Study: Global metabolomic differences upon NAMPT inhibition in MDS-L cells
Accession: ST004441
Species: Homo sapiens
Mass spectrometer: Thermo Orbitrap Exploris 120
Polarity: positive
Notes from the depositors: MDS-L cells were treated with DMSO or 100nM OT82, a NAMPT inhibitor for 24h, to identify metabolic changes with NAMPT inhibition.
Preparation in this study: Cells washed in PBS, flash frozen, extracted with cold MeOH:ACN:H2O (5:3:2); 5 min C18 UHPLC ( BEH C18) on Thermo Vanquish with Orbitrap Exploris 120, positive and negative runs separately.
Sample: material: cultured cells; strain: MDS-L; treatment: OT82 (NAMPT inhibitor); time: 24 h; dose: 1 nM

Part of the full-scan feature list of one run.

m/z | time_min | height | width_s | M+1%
99.055 | 3.12 | 5.0e5 | 1 | 3
85.076 | 3.23 | 5.3e5 | 1 | -
99.055 | 3.27 | 9.5e5 | 1 | 4
85.076 | 3.27 | 7.8e5 | 1 | -
83.061 | 3.27 | 5.3e5 | 1 | -
633.151 | 3.28 | 5.3e5 | 2 | 51
99.055 | 3.31 | 5.3e5 | 1 | -
99.055 | 3.34 | 8.1e5 | 1 | 3
124.087 | 3.34 | 7.6e5 | 1 | 6
85.076 | 3.34 | 7.4e5 | 1 | 3
113.071 | 3.34 | 5.7e5 | 1 | -
83.061 | 3.34 | 5.0e5 | 1 | 3
85.076 | 3.38 | 6.3e5 | 2 | -
99.055 | 3.41 | 5.1e5 | 1 | -
643.293 | 3.46 | 1.5e6 | 3 | 36
666.369 | 3.46 | 1.4e6 | 3 | 40
99.055 | 3.46 | 5.8e5 | 2 | -
85.076 | 3.48 | 6.4e5 | 1 | -
542.121 | 3.54 | 5.1e5 | 8 | -
564.197 | 3.55 | 1.7e6 | 9 | -
536.166 | 3.55 | 7.8e6 | 9 | 52
541.121 | 3.56 | 1.2e6 | 9 | -
565.198 | 3.56 | 7.7e5 | 9 | -
85.076 | 3.59 | 6.3e5 | 2 | -
87.092 | 3.59 | 5.2e5 | 2 | -
99.055 | 3.59 | 5.2e5 | 2 | -
781.188 | 3.63 | 7.1e5 | 5 | 68
81.045 | 3.67 | 2.7e6 | 95 | -
85.076 | 3.67 | 7.0e5 | 2 | -
99.055 | 3.67 | 6.5e5 | 2 | 3
113.071 | 3.67 | 5.6e5 | 3 | -
391.284 | 3.74 | 6.4e5 | 4 | 25
99.055 | 3.74 | 5.6e5 | 1 | -
413.266 | 3.74 | 2.8e6 | 3 | 26
80.050 | 3.75 | 2.2e6 | 93 | -
113.071 | 3.76 | 6.7e5 | 1 | -
99.055 | 3.76 | 6.6e5 | 1 | -
85.076 | 3.76 | 1.0e6 | 1 | 3
226.951 | 3.77 | 1.5e7 | 2 | 3
362.926 | 3.77 | 4.5e6 | 2 | 5
